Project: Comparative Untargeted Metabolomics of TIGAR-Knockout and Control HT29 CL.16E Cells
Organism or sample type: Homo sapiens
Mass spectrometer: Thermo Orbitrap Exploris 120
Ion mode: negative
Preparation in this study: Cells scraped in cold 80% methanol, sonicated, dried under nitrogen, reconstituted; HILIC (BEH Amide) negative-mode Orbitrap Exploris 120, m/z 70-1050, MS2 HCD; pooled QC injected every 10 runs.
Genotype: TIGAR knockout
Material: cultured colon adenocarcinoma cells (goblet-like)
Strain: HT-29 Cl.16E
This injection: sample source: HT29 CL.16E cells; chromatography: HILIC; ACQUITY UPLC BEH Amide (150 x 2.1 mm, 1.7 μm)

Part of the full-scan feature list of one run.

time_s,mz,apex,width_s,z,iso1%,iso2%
322,246.9681,2.2e6,2,-,-,-
322,228.9575,2.0e6,2,-,-,-
322,512.9982,1.1e6,2,-,-,-
322,314.0416,1.0e6,3,-,-,-
322,635.1390,8.1e5,2,1,19,-
322,467.0794,7.8e5,2,-,-,-
322,157.0142,6.5e5,3,-,-,-
322,603.0042,6.2e5,2,-,-,-
322,474.0585,5.9e5,2,-,-,-
322,216.9575,5.7e5,2,-,-,-
322,164.9550,2.5e6,2,-,-,-
322,229.0119,2.4e6,4,-,-,-
322,608.0973,1.2e6,2,1,25,-
322,468.9987,1.0e6,2,-,-,-
322,618.1122,9.0e5,2,-,-,-
322,150.9802,7.6e5,2,-,-,-
322,259.0572,7.2e5,3,-,-,-
322,324.9454,6.1e5,2,-,-,-
322,614.1005,5.3e5,2,-,-,-
323,138.9801,1.9e6,3,-,-,-
323,174.9469,4.8e5,3,-,-,-
323,114.0197,2.2e6,5,-,-,-
323,320.0559,1.5e6,12,1,13,-
323,101.0244,8.6e5,5,-,-,-
323,120.9808,7.7e5,1,-,-,-
323,132.0302,4.7e6,3,1,5,-
323,343.0906,2.5e6,2,1,11,-
323,524.0800,2.0e6,2,1,12,-
323,88.9880,9.5e5,4,-,-,-
324,284.0977,8.2e5,2,-,-,-
324,133.0143,4.6e6,2,-,-,-
324,192.0179,3.7e6,1,-,-,-
324,152.0442,4.8e5,3,-,-,-
324,392.2007,4.8e5,1,-,-,-
324,261.1317,8.9e5,2,-,-,-
325,341.0974,5.7e6,2,1,9,2
325,472.1673,4.0e6,2,1,13,-
325,283.1136,2.4e6,2,-,-,-
325,603.2371,2.0e6,2,1,22,-
325,74.0247,1.4e6,1,-,-,-
325,734.3064,1.3e6,2,1,22,-
325,945.3418,1.1e6,2,1,30,-
325,363.0793,1.0e6,3,-,-,-
325,865.3758,8.0e5,1,1,29,-
325,250.0211,7.3e5,3,-,-,-
325,494.1491,6.3e5,2,-,-,-
325,705.1856,5.0e5,3,-,-,-
325,133.0143,3.7e6,4,-,-,-
325,683.2032,3.1e6,2,1,21,6
325,814.2729,1.7e6,2,1,32,-
325,1025.3077,1.2e6,2,1,32,-
325,237.0075,7.3e5,3,-,-,-
325,552.1338,5.6e6,2,1,15,3
325,894.2390,2.5e6,2,1,26,-
325,70.2337,7.3e5,1,-,-,-
325,777.1588,5.7e5,5,1,39,-
326,606.0744,1.2e6,1,-,-,-
326,574.1158,1.0e6,3,-,-,-
326,212.0327,6.7e5,3,-,-,-
326,785.1518,6.1e5,2,1,23,-
326,145.0619,5.1e5,7,-,-,-
326,104.0353,4.7e6,2,-,-,-
326,93.0094,8.1e5,1,-,-,-
326,144.9673,7.7e5,1,-,-,-
326,91.0301,5.7e5,2,-,-,-
326,85.0043,5.5e5,1,-,-,-
326,868.6872,5.4e5,2,-,-,-
326,996.1869,5.0e5,2,-,-,-
326,974.2049,2.9e6,2,1,27,7
326,74.0247,2.0e6,2,-,-,-
327,164.9550,2.2e6,5,-,-,-
327,908.6706,1.0e6,2,2,55,-
327,308.0055,5.5e5,3,-,-,-
327,974.7059,5.1e5,2,2,155,-
327,501.0305,4.6e6,2,1,9,-
327,120.9809,4.4e6,3,-,-,-
327,232.0105,2.7e6,5,-,-,-
327,443.0459,2.2e6,3,1,17,-
327,403.0533,2.0e6,3,1,9,-
327,614.0894,1.5e6,2,1,14,-
327,70.2337,1.5e6,2,-,-,-
327,311.9769,1.1e6,3,-,-,-
327,158.9253,1.0e6,3,-,-,-
327,198.9582,8.0e5,4,-,-,-
327,481.0308,7.9e5,3,-,-,-
327,271.9843,7.2e5,3,-,-,-
327,1014.1882,6.5e5,2,-,-,-
327,211.0256,5.7e5,4,-,-,-
327,949.1544,5.5e5,1,-,-,-
327,269.9954,5.1e5,3,-,-,-
327,176.9359,5.2e6,3,-,-,-
327,654.0824,2.0e6,2,1,16,-
327,865.1181,1.5e6,2,1,25,-
327,948.6533,9.7e5,1,-,-,-
327,446.0702,8.5e5,2,-,-,-
327,200.9472,7.5e5,2,-,-,-
327,712.0663,5.6e5,2,-,-,-
327,93.6824,5.3e5,2,-,-,-
327,825.1251,5.1e5,2,-,-,-
327,288.0059,1.4e6,4,-,-,-
327,259.0571,8.3e5,2,-,-,-
327,621.0377,6.0e5,2,-,-,-
327,80.9633,5.8e5,4,-,-,-
327,80.9651,5.3e5,1,-,-,-
327,565.1393,4.8e5,2,1,23,-
328,565.0975,1.3e6,2,1,10,-
328,776.1329,1.1e6,2,1,22,-
328,847.1558,2.2e6,1,-,-,-
328,115.0037,1.3e6,2,-,-,-
328,241.0467,6.1e5,4,-,-,-
328,176.5270,5.2e5,2,-,-,-
328,636.1201,3.4e6,2,1,24,5
328,300.0490,3.1e6,3,1,12,-
328,194.9058,1.1e6,1,-,-,-
328,355.0582,7.9e5,2,-,-,-
328,658.1024,7.4e5,1,-,-,-
328,376.0427,5.8e5,3,-,-,-
328,167.5216,5.2e5,2,-,-,-
328,174.9374,4.7e5,3,-,-,-
328,132.0302,2.0e6,1,-,-,-
328,294.0150,1.6e6,2,-,-,-
328,851.1756,1.1e6,1,1,27,-
329,236.0234,2.1e6,2,1,8,-
329,608.0975,2.0e6,3,1,22,-
329,640.1403,1.7e6,2,1,16,-
329,315.9970,1.0e6,2,-,-,-
329,447.0660,1.0e6,2,-,-,-
329,309.0399,8.3e5,5,-,-,-
329,662.1224,7.1e5,2,-,-,-
329,275.0885,9.9e5,2,-,-,-
329,391.0210,9.5e5,3,-,-,-
329,136.9645,9.0e5,3,-,-,-
329,855.1957,7.7e5,2,1,26,-
329,246.9681,6.9e5,4,-,-,-
329,512.5735,6.2e5,5,1,19,-
329,642.0848,5.1e5,3,-,-,-
329,438.0205,4.9e5,2,-,-,-
329,171.0064,4.8e5,3,-,-,-
329,429.1041,5.1e6,2,1,11,-
329,140.0118,3.6e6,2,-,-,-
329,338.0665,2.6e6,3,1,10,-
329,304.0371,1.5e6,3,2,20,-
329,313.9739,1.1e6,2,-,-,-
329,228.0643,7.2e5,2,-,-,-
329,444.0673,5.1e5,3,-,-,-
329,228.9574,5.0e5,4,-,-,-
330,304.0609,5.2e6,3,-,-,-
330,104.0353,5.2e6,5,1,5,-
330,164.9550,2.5e6,7,-,-,-
330,451.0860,2.2e6,2,1,12,-
330,519.1166,1.2e6,2,1,17,-
330,215.0457,7.5e5,2,-,-,-
330,252.0626,7.0e5,3,-,-,-
330,859.2159,6.1e5,1,-,-,-
330,252.0045,5.5e5,2,-,-,-
330,666.1426,5.2e5,2,-,-,-
330,550.1838,5.2e5,2,-,-,-
330,286.0504,4.6e5,4,-,-,-
330,290.0994,3.9e6,3,1,10,-
330,236.0305,3.5e6,2,1,6,-
330,128.0353,1.5e6,3,-,-,-
330,134.8947,6.9e5,2,-,-,-
330,132.0302,3.2e6,2,-,-,-
330,146.0459,2.6e6,1,-,-,-
330,198.0327,2.5e6,3,-,-,-
330,152.9959,2.2e6,1,-,-,-
330,115.0037,2.1e6,2,-,-,-
330,243.0622,9.1e5,2,-,-,-
330,331.0720,8.9e5,2,-,-,-
330,563.1236,8.0e5,3,1,29,-
330,101.0244,7.7e5,4,-,-,-
330,562.0921,7.6e5,2,1,22,-
330,224.0677,6.6e5,3,-,-,-
330,116.9285,6.1e5,3,-,-,-
330,611.1440,4.7e5,4,-,-,-
330,556.1649,1.3e6,1,-,-,-
330,302.0453,1.1e6,4,-,-,-
330,88.9880,1.0e6,4,-,-,-
330,336.0508,9.5e5,5,-,-,-
330,318.0944,7.6e5,2,-,-,-
330,565.0917,7.5e5,2,-,-,-
330,378.1084,5.9e5,2,-,-,-
330,195.0510,5.8e5,3,-,-,-
330,352.0450,5.6e5,3,-,-,-
330,196.9942,4.9e5,5,-,-,-
331,194.9058,3.6e6,3,-,-,-
331,117.0194,1.1e6,3,-,-,-
331,154.9474,7.4e5,5,-,-,-
331,172.9579,6.8e5,5,-,-,-
331,580.1027,6.6e5,3,-,-,-
331,272.8832,5.5e5,2,-,-,-
331,305.0641,5.5e5,4,-,-,-
331,306.9893,5.3e5,1,-,-,-
331,195.9059,5.2e5,3,-,-,-
331,506.0235,5.1e5,2,-,-,-
331,273.0381,1.3e6,2,-,-,-
331,337.0349,9.5e5,7,-,-,-
331,312.0256,7.5e5,2,-,-,-
331,199.0013,6.8e5,5,-,-,-
331,325.1843,4.9e5,6,-,-,-
